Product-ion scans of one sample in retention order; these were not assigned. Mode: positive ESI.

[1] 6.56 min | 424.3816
(65.991,11), (95.088,9), (101.855,10), (102.094,10), (108.080,11)
(123.120,8), (126.066,10), (135.113,12), (140.047,8), (144.099,13)
(147.118,8), (149.096,9), (156.963,12), (168.139,11), (181.019,8)
(184.073,12), (184.167,10), (222.905,8), (252.888,10), (256.007,12)
(256.265,17), (276.111,12), (276.227,9), (299.710,12), (315.073,8)
(333.157,8), (341.262,13), (342.833,9), (351.221,10), (362.394,13)
(369.199,9), (375.332,8), (403.137,8), (414.841,8), (422.357,17)
(424.376,100)

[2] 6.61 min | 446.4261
(108.022,14), (117.066,15), (131.004,25), (135.000,16), (136.922,19)
(146.114,30), (161.101,18), (194.144,20), (197.143,18), (224.906,18)
(227.077,22), (237.075,19), (240.104,15), (266.145,15), (274.922,14)
(284.293,27), (301.136,14), (304.848,17), (312.880,20), (317.169,17)
(327.716,15), (335.415,16), (340.230,15), (342.302,15), (365.147,16)
(365.193,17), (382.363,16), (384.380,100), (385.159,14), (385.380,34)
(386.389,15), (419.173,37), (421.331,18), (431.228,14), (437.191,34)
(444.388,14)

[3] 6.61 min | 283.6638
(65.959,42), (118.926,57), (121.013,48), (134.072,40), (136.932,69)
(149.020,41), (151.010,57), (154.939,39), (155.018,41), (158.905,34)
(162.894,47), (170.913,44), (171.014,48), (176.010,58), (184.072,100)
(197.979,45), (208.007,35), (210.964,33), (211.140,41), (215.092,51)
(219.057,34), (219.109,58), (221.072,38), (222.838,41), (236.114,64)
(237.103,40), (238.016,34), (239.119,38), (252.957,34), (260.048,43)
(262.949,34), (275.156,42)

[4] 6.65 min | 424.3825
(74.918,85), (129.067,69), (134.091,76), (181.099,62), (184.072,100)
(189.111,67), (206.112,75), (210.086,80), (216.971,64), (237.298,71)
(251.264,67), (251.728,95), (262.043,75), (281.076,75), (295.191,85)
(295.844,69), (299.929,85), (309.284,73), (310.306,82), (313.204,93)
(324.323,76), (330.302,80), (331.217,69), (332.221,65), (338.277,69)
(350.855,62), (354.785,84), (359.317,69), (363.188,64), (365.136,71)
(385.463,73), (386.190,75), (389.350,67), (395.161,65), (421.213,65)
(422.344,76)

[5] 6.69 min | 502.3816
(47.055,17), (120.966,32), (147.079,13), (164.008,13), (165.095,14)
(186.083,25), (199.972,18), (200.200,100), (201.014,13), (202.211,13)
(202.789,15), (219.169,21), (236.152,13), (272.258,13), (273.964,13)
(285.274,17), (295.165,13), (300.285,13), (326.191,15), (334.357,16)
(341.305,17), (356.876,16), (357.222,14), (381.285,14), (393.349,17)
(432.874,15), (433.197,13), (441.236,15), (441.332,13), (443.302,14)
(445.278,14), (451.958,19), (461.262,38), (462.269,30), (466.875,18)
(500.399,14)

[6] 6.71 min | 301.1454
(98.095,56), (102.922,48), (104.108,46), (117.067,48), (118.920,36)
(121.096,54), (121.958,58), (123.980,52), (136.933,100), (149.132,42)
(154.940,74), (161.001,38), (162.973,52), (172.956,49), (174.959,46)
(177.942,49), (177.992,32), (179.101,33), (184.076,65), (185.142,41)
(190.960,40), (191.207,42), (192.886,42), (192.956,42), (194.961,46)
(206.991,36), (207.968,49), (210.958,42), (210.984,69), (214.955,37)
(217.265,47), (234.940,42), (236.895,36), (245.071,55), (248.997,36)
(287.031,55)

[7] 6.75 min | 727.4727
(168.080,59), (184.071,100), (201.081,59), (204.048,39), (241.181,49)
(279.203,40), (286.185,59), (339.288,50), (365.300,40), (371.147,52)
(372.289,50), (379.206,51), (414.222,50), (424.373,43), (427.281,47)
(432.795,60), (497.269,68), (518.841,48), (531.232,55), (533.761,38)
(546.500,38), (560.232,55), (561.740,39), (562.873,41), (564.765,55)
(570.333,42), (575.479,44), (582.178,43), (590.467,41), (606.235,44)
(610.219,43), (623.287,48), (662.298,42), (707.393,44), (723.476,44)
(725.590,47)

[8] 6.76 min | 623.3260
(116.112,8), (121.096,6), (138.033,7), (150.088,6), (176.994,13)
(194.996,11), (203.053,11), (250.024,8), (265.008,35), (266.014,7)
(283.019,91), (284.019,10), (301.034,8), (301.144,7), (307.155,9)
(341.303,65), (342.305,29), (349.155,6), (357.053,8), (358.053,7)
(367.336,7), (370.170,6), (376.326,7), (381.296,9), (382.302,15)
(406.165,7), (443.252,100), (444.255,30), (445.261,10), (461.259,20)
(462.272,8), (482.256,6), (510.758,7), (510.794,8), (605.303,13)
(605.417,8)

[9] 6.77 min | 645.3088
(104.110,16), (106.931,16), (149.086,19), (171.116,15), (175.098,14)
(181.126,16), (207.093,19), (225.166,14), (238.053,19), (239.966,15)
(242.989,18), (248.131,17), (277.163,14), (286.987,51), (287.999,15)
(291.112,15), (298.248,14), (313.011,17), (338.164,14), (341.302,18)
(367.326,17), (380.357,14), (407.136,17), (419.191,15), (444.236,15)
(445.209,15), (462.287,16), (465.232,100), (466.237,22), (469.259,17)
(490.801,15), (513.459,18), (565.271,14), (608.759,15), (627.270,15)
(643.431,18)

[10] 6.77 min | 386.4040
(107.085,11), (110.979,8), (132.102,13), (156.171,26), (156.199,10)
(157.170,9), (170.193,9), (177.997,10), (183.161,10), (201.965,9)
(212.235,44), (213.241,9), (214.031,10), (220.957,9), (225.916,10)
(226.257,10), (233.099,12), (240.268,11), (240.891,10), (268.312,9)
(277.163,9), (278.861,9), (286.956,10), (289.103,9), (300.174,11)
(310.353,10), (310.920,9), (316.997,16), (317.226,10), (324.326,21)
(324.361,100), (325.365,15), (370.326,11), (373.242,10), (384.382,26)
(384.424,9)

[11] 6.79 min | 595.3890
(64.916,8), (105.033,7), (109.100,7), (121.105,6), (133.100,9)
(141.071,6), (195.102,6), (207.088,7), (211.146,8), (235.010,7)
(235.129,6), (236.090,8), (236.155,6), (268.132,6), (279.180,8)
(293.132,8), (312.905,6), (314.060,6), (314.212,7), (315.210,7)
(367.230,6), (370.967,8), (379.024,6), (380.349,7), (381.354,6)
(414.271,8), (425.170,9), (444.325,7), (467.270,6), (470.806,6)
(504.328,6), (508.975,6), (511.136,6), (537.296,10), (592.482,8)
(595.384,100)

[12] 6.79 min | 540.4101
(104.106,100), (116.106,11), (124.999,11), (132.878,12), (177.030,10)
(180.092,11), (181.028,15), (184.072,21), (186.088,10), (196.000,9)
(196.101,13), (198.089,10), (227.770,11), (256.268,9), (268.950,11)
(271.284,12), (281.224,9), (283.269,15), (302.073,11), (306.040,9)
(310.907,11), (341.188,9), (368.661,11), (399.873,10), (416.175,11)
(445.244,10), (448.767,12), (459.299,9), (461.561,9), (466.982,9)
(483.335,11), (488.328,9), (492.371,9), (498.987,11), (537.358,9)
(540.406,30)

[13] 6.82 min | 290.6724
(83.881,33), (100.970,55), (104.108,100), (112.992,60), (119.145,31)
(136.930,50), (139.030,38), (151.086,40), (156.891,42), (158.034,42)
(162.949,31), (170.928,36), (172.968,43), (184.068,93), (188.972,27)
(192.947,40), (193.959,34), (194.988,43), (195.967,34), (216.138,40)
(232.929,31), (239.966,38), (240.037,43), (267.143,31), (269.149,51)
(269.926,52), (272.021,33), (275.863,29)

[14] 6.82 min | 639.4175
(103.877,23), (104.106,22), (123.116,20), (173.067,23), (173.088,30)
(181.084,23), (185.113,16), (211.129,18), (252.992,15), (262.086,15)
(265.010,20), (289.171,17), (311.131,20), (314.180,17), (344.027,23)
(350.178,16), (358.049,15), (366.224,15), (395.308,16), (424.382,32)
(460.997,21), (463.310,18), (475.830,25), (486.304,18), (488.381,19)
(506.354,19), (507.361,24), (513.292,16), (518.805,17), (541.131,19)
(543.121,16), (567.823,18), (594.452,25), (613.032,19), (637.383,100)
(637.480,16)

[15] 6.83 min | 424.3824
(58.964,28), (64.928,38), (112.985,32), (131.086,34), (140.953,29)
(155.065,31), (162.100,36), (162.950,34), (179.988,45), (184.075,34)
(186.998,32), (196.985,29), (197.130,33), (220.930,29), (240.111,33)
(240.941,31), (242.267,38), (263.033,33), (279.130,31), (287.075,38)
(290.807,39), (301.265,34), (311.254,39), (313.138,29), (313.205,31)
(315.189,32), (324.330,100), (336.885,39), (342.840,29), (343.216,39)
(346.300,34), (358.143,30), (363.960,31), (380.349,75), (383.798,30)
(401.171,29)

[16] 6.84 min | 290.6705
(86.022,31), (104.104,68), (136.932,100), (139.028,39), (145.003,36)
(154.944,31), (168.997,33), (184.071,33), (189.164,28), (192.958,28)
(193.937,27), (197.988,32), (203.058,33), (215.994,31), (225.139,43)
(226.092,30), (228.980,63), (241.098,39), (248.925,38), (249.217,30)
(260.295,27), (266.935,27), (268.177,40), (279.147,45), (283.105,34)

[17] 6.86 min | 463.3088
(97.044,4), (98.983,5), (124.999,3), (136.934,3), (155.008,3)
(186.083,3), (188.063,3), (199.101,3), (204.025,3), (218.960,3)
(223.064,3), (258.924,3), (292.298,3), (294.314,100), (295.323,13)
(301.213,3), (311.317,3), (312.325,15), (313.333,3), (315.193,4)
(322.238,4), (323.399,3), (332.697,3), (338.161,3), (347.281,3)
(377.195,3), (388.798,3), (392.291,4), (393.288,3), (404.340,3)
(421.279,3), (429.224,3), (448.311,3), (448.319,4), (449.311,3)
(455.275,3)

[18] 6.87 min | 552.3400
(98.987,13), (121.122,14), (123.116,13), (124.999,10), (149.136,10)
(173.019,17), (175.020,12), (179.972,12), (184.072,78), (185.074,17)
(186.018,10), (191.106,11), (206.062,11), (216.972,10), (256.263,28)
(275.285,12), (278.904,11), (280.338,11), (293.284,12), (314.343,10)
(321.196,16), (329.238,10), (351.904,11), (367.320,100), (368.323,35)
(394.391,11), (409.999,10), (431.155,11), (443.216,11), (461.230,16)
(503.244,10), (504.264,22), (509.092,11), (533.398,10), (539.040,10)
(550.450,18)

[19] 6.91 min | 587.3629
(98.983,38), (109.030,37), (125.134,51), (155.011,69), (163.058,45)
(184.076,33), (207.999,32), (217.124,34), (228.235,36), (232.974,38)
(261.035,62), (277.136,35), (280.957,38), (283.299,37), (291.237,42)
(299.221,39), (309.204,39), (311.180,46), (315.193,37), (330.079,40)
(379.323,37), (419.212,35), (445.281,51), (446.184,34), (451.734,40)
(458.229,39), (464.814,38), (503.243,100), (503.297,35), (505.271,37)
(506.824,49), (521.254,33), (525.868,39), (529.267,35), (578.236,38)
(584.344,38)

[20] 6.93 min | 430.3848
(95.048,28), (104.110,26), (116.107,34), (119.052,33), (119.089,25)
(121.964,30), (123.116,32), (156.134,27), (169.103,30), (180.963,29)
(184.070,44), (232.088,33), (239.227,27), (255.087,25), (256.260,100)
(258.274,31), (262.117,34), (274.269,31), (297.281,36), (298.299,36)
(299.234,33), (304.122,31), (311.290,87), (311.345,29), (312.325,36)
(325.321,33), (336.907,32), (342.188,26), (366.368,29), (367.365,29)
(371.676,31), (387.234,34), (410.413,28), (412.353,33), (428.407,55)
(428.447,28)

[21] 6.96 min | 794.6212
(117.063,12), (118.943,10), (150.805,10), (156.040,11), (158.968,13)
(184.073,100), (185.075,16), (186.050,9), (186.085,13), (196.071,15)
(208.002,14), (281.210,11), (284.999,11), (287.236,11), (332.950,10)
(349.177,10), (380.353,10), (424.407,11), (469.314,10), (488.394,10)
(495.275,11), (499.235,12), (510.398,12), (523.280,13), (525.357,10)
(537.600,15), (546.723,10), (594.703,14), (611.500,10), (622.716,13)
(647.259,12), (650.998,12), (711.302,11), (754.498,11), (775.473,12)
(792.397,15)

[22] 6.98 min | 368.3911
(97.989,31), (100.045,37), (123.078,41), (133.921,45), (138.943,32)
(158.057,36), (161.129,47), (163.039,31), (178.971,38), (185.205,45)
(186.186,32), (188.055,34), (202.218,54), (207.182,36), (216.890,32)
(219.025,31), (227.080,43), (230.244,42), (238.253,35), (240.280,35)
(241.274,31), (249.179,54), (256.217,42), (259.282,46), (269.926,47)
(282.182,36), (286.324,33), (294.314,33), (312.324,100), (313.325,36)
(314.325,40), (314.893,32), (324.321,53), (352.396,51), (355.048,54)
(368.388,38)

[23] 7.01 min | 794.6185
(121.101,8), (181.095,7), (184.072,100), (185.075,15), (190.134,8)
(195.094,7), (336.156,6), (336.287,7), (345.246,7), (403.173,6)
(445.336,7), (466.338,8), (472.383,7), (488.309,7), (494.280,6)
(496.808,9), (521.177,9), (526.832,6), (532.388,7), (544.810,6)
(550.759,5), (551.305,5), (560.398,7), (572.368,10), (605.129,6)
(613.830,8), (615.122,6), (617.368,5), (645.389,7), (649.225,6)
(654.195,8), (658.379,7), (739.534,6), (749.323,9), (792.566,5)
(794.612,19)

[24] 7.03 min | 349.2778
(99.080,37), (107.052,30), (107.083,32), (113.002,39), (121.030,37)
(123.076,100), (124.082,16), (124.999,25), (151.113,25), (154.939,26)
(161.129,31), (172.947,31), (177.125,22), (179.145,54), (194.907,31)
(199.058,23), (218.113,11), (220.989,39), (232.929,36), (245.064,29)
(247.195,42), (257.932,39), (263.213,28), (272.116,25), (275.196,31)
(282.907,26), (283.151,35), (290.949,20), (293.215,25), (294.205,18)
(349.274,39)

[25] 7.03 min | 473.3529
(111.116,49), (137.130,86), (158.036,82), (159.121,73), (167.107,82)
(180.995,52), (189.038,63), (198.086,60), (199.143,51), (227.176,67)
(243.050,65), (243.147,79), (275.159,75), (276.153,51), (286.225,52)
(289.110,71), (293.271,68), (324.164,60), (329.876,60), (341.177,67)
(374.238,78), (377.129,100), (383.217,48), (385.089,63), (393.281,57)
(394.110,75), (397.176,57), (408.204,75), (414.306,82), (417.182,43)
(429.297,68), (431.257,57), (462.329,51), (470.413,60), (470.905,82)

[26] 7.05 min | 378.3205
(110.975,58), (114.928,46), (118.919,44), (131.070,44), (138.084,36)
(143.084,51), (147.117,38), (149.966,50), (159.080,36), (170.092,36)
(172.117,100), (180.142,44), (195.115,51), (211.146,47), (212.144,38)
(216.980,43), (221.968,45), (237.008,36), (239.879,43), (250.178,43)
(253.112,37), (259.169,36), (264.266,38), (264.946,40), (295.102,57)
(299.895,40), (309.169,48), (313.337,39), (328.346,46), (331.212,44)
(337.209,54), (339.958,38), (350.285,43), (361.175,36), (363.291,47)
(368.244,38)

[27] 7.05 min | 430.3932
(97.102,20), (130.936,12), (148.089,18), (152.109,15), (161.110,17)
(172.025,15), (177.162,14), (192.899,12), (201.033,23), (204.087,16)
(209.130,15), (238.126,15), (238.166,12), (239.180,12), (244.836,14)
(256.270,15), (263.914,16), (284.009,15), (289.089,17), (299.320,16)
(311.292,100), (312.296,23), (318.836,13), (334.312,11), (334.872,14)
(336.892,12), (337.122,12), (352.208,11), (362.200,17), (369.229,12)
(370.189,15), (370.878,15), (378.037,11), (401.273,15), (403.072,13)
(426.943,12)

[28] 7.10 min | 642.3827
(104.110,39), (158.109,35), (167.068,32), (176.990,42), (197.132,33)
(217.948,100), (246.901,43), (252.154,35), (255.217,42), (276.233,37)
(305.188,34), (312.286,32), (349.180,35), (349.285,33), (358.169,39)
(362.280,34), (368.706,40), (372.366,37), (375.231,31), (380.826,38)
(390.261,31), (410.316,32), (416.852,33), (429.297,34), (510.852,31)
(513.278,38), (515.363,32), (516.320,66), (547.350,31), (572.581,37)
(574.376,63), (575.379,80), (575.421,39), (639.403,44), (640.396,37)
(640.488,51)

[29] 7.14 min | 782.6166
(119.941,7), (140.959,7), (141.073,6), (146.980,8), (164.010,9)
(184.034,8), (184.073,100), (185.074,7), (186.080,8), (235.189,6)
(268.187,6), (345.167,8), (350.185,9), (352.284,7), (369.233,7)
(384.355,9), (389.294,7), (470.318,8), (571.492,6), (575.331,7)
(577.527,7), (596.902,7), (626.469,7), (627.595,9), (628.477,13)
(629.469,9), (633.153,7), (641.461,8), (647.324,7), (689.323,7)
(690.477,6), (695.352,11), (703.790,7), (724.497,7), (730.280,13)
(779.573,8)

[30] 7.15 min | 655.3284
(104.110,44), (105.068,38), (121.104,41), (135.002,42), (180.095,44)
(184.067,52), (216.079,43), (227.047,49), (228.040,46), (228.124,40)
(260.171,47), (283.108,40), (302.204,40), (318.276,39), (319.050,46)
(325.211,41), (365.855,45), (368.660,46), (370.187,40), (415.988,43)
(431.257,40), (443.247,42), (449.213,44), (479.263,45), (497.286,38)
(543.189,100), (544.194,42), (559.328,39), (594.393,51), (599.257,46)
(599.320,42), (600.011,42), (600.259,41), (612.219,51), (643.348,51)
(653.390,39)

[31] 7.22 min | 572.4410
(104.107,39), (129.072,35), (129.135,39), (162.848,50), (247.070,38)
(255.151,39), (256.262,100), (272.248,40), (287.131,35), (291.061,34)
(291.237,37), (300.284,33), (311.285,37), (339.207,32), (353.187,52)
(382.411,49), (383.221,37), (383.248,52), (401.185,76), (424.832,33)
(427.321,33), (438.844,58), (451.268,52), (457.228,39), (496.155,57)
(513.285,39), (515.305,33), (516.342,35), (516.373,32), (528.269,42)
(529.280,39), (532.254,35), (546.676,33), (552.210,39), (558.392,32)
(572.439,84)

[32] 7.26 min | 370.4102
(109.101,15), (119.015,14), (156.134,14), (156.173,26), (159.985,15)
(162.802,19), (175.188,18), (184.200,30), (193.007,18), (194.194,18)
(196.016,17), (200.813,17), (202.055,15), (202.214,86), (212.238,26)
(228.227,19), (230.246,100), (231.931,16), (232.269,16), (235.897,16)
(236.237,14), (243.131,16), (256.880,15), (262.014,14), (270.926,15)
(280.880,16), (288.329,16), (296.128,16), (309.172,19), (314.332,17)
(323.831,14), (328.245,17), (347.725,15), (352.390,40), (353.394,15)
(368.423,15)

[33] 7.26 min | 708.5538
(137.094,18), (161.966,22), (162.071,19), (169.022,18), (171.066,14)
(184.071,100), (185.075,31), (204.082,13), (230.126,17), (303.186,14)
(307.140,17), (315.213,16), (331.898,16), (336.286,14), (344.122,20)
(369.332,15), (372.247,19), (385.199,16), (420.209,16), (420.336,21)
(437.187,23), (439.240,13), (473.247,13), (483.058,13), (493.302,15)
(525.530,14), (528.831,14), (549.148,17), (553.842,15), (570.531,17)
(617.342,18), (667.297,16), (668.299,15), (689.473,19), (690.529,14)
(692.385,15)

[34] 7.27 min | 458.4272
(105.017,21), (112.113,23), (114.089,20), (125.003,28), (144.103,26)
(158.144,22), (162.946,22), (162.993,20), (174.147,100), (175.153,35)
(183.059,21), (203.102,23), (226.957,22), (229.119,27), (239.030,20)
(250.996,29), (255.090,24), (256.267,21), (271.132,22), (284.293,38)
(285.293,26), (303.204,23), (312.331,26), (325.311,51), (326.316,76)
(331.217,31), (337.662,32), (338.884,26), (352.896,29), (369.237,24)
(378.838,21), (383.684,21), (387.841,25), (417.234,25), (421.155,23)
(440.412,28)

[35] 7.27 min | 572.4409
(46.925,21), (101.064,24), (121.098,19), (149.059,24), (160.123,24)
(167.111,21), (175.085,31), (184.080,27), (203.117,26), (207.996,23)
(229.152,18), (256.259,100), (268.229,21), (286.986,19), (291.149,21)
(296.251,18), (301.209,24), (341.177,21), (347.184,20), (371.395,26)
(407.304,17), (422.238,21), (445.263,19), (454.358,24), (487.273,19)
(500.159,18), (514.296,21), (515.309,19), (515.369,19), (515.407,22)
(516.364,28), (540.508,20), (569.242,26), (570.318,19), (570.444,18)
(570.462,21)

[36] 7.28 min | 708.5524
(156.057,41), (172.952,40), (180.083,25), (184.073,100), (199.182,30)
(205.126,30), (205.157,36), (222.096,28), (222.120,26), (235.092,26)
(252.255,29), (290.928,29), (307.304,33), (317.081,25), (331.199,33)
(430.179,29), (465.864,24), (478.375,28), (478.866,33), (486.896,27)
(487.862,29), (504.756,35), (523.262,35), (537.747,31), (549.470,25)
(556.509,27), (556.828,33), (558.482,24), (571.948,30), (574.534,24)
(595.212,25), (602.347,24), (642.712,32), (690.524,34), (706.486,26)
(706.610,26)

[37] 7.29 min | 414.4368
(101.010,40), (111.120,59), (156.171,48), (159.116,49), (184.069,72)
(193.054,51), (196.008,45), (196.075,46), (199.870,53), (216.079,57)
(241.076,42), (253.185,43), (266.151,41), (279.093,44), (285.170,41)
(294.908,44), (302.256,44), (303.145,50), (314.663,49), (316.861,47)
(329.818,52), (337.206,45), (338.186,53), (340.365,41), (341.175,57)
(349.155,47), (351.019,44), (351.783,44), (352.395,100), (353.156,51)
(354.871,61), (359.205,41), (362.912,44), (366.871,42), (374.349,46)
(383.790,56)

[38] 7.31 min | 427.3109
(107.083,33), (117.154,31), (129.101,36), (130.020,40), (149.127,34)
(150.054,32), (171.131,33), (180.955,36), (184.071,53), (186.982,36)
(187.134,32), (194.145,33), (200.154,30), (200.197,65), (217.153,34)
(229.162,32), (232.022,34), (240.292,36), (255.233,50), (256.260,61)
(257.263,32), (261.181,41), (283.028,33), (283.962,30), (284.297,100)
(287.145,37), (296.194,35), (340.872,35), (346.207,31), (354.018,32)
(368.099,33), (368.381,68), (382.365,36), (385.311,36), (390.297,30)
(427.308,34)

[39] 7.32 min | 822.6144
(182.148,27), (184.072,100), (185.080,22), (205.083,20), (208.002,23)
(226.954,23), (240.194,17), (317.148,23), (364.206,17), (378.262,15)
(385.210,15), (388.261,14), (389.304,22), (445.134,15), (461.278,16)
(468.274,19), (481.325,28), (496.333,15), (542.203,16), (569.179,19)
(579.240,15), (579.278,22), (583.220,16), (613.539,19), (615.846,27)
(667.475,22), (680.775,15), (707.509,15), (755.318,17), (777.585,15)
(804.553,20), (818.599,22), (819.505,17), (820.501,24), (820.564,18)
(822.611,18)

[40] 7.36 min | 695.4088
(168.075,61), (185.075,60), (187.123,65), (198.061,69), (288.919,94)
(296.297,66), (364.248,100), (366.274,60), (370.879,53), (376.284,61)
(411.139,61), (419.175,53), (424.223,73), (438.291,81), (441.299,82)
(442.536,69), (443.323,69), (453.405,63), (456.235,61), (462.848,55)
(472.798,65), (476.229,85), (506.819,73), (520.314,73), (523.422,60)
(540.491,66), (559.352,61), (564.419,60), (589.298,66), (590.129,63)
(640.355,81), (641.458,63), (653.305,58), (674.816,56), (680.636,61)
(693.380,66)

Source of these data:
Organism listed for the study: Bryozoan and Tunicates
Instrument: maXis
Preparation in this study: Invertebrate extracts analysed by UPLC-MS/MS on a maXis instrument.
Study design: Extracts of bryozoan and tunicate invertebrates from a reef were profiled by UPLC-MS/MS for molecular networking.
Material: invertebrate extract (bryozoan or tunicate)
Method: UPLC-MS/MS, maXis
Title: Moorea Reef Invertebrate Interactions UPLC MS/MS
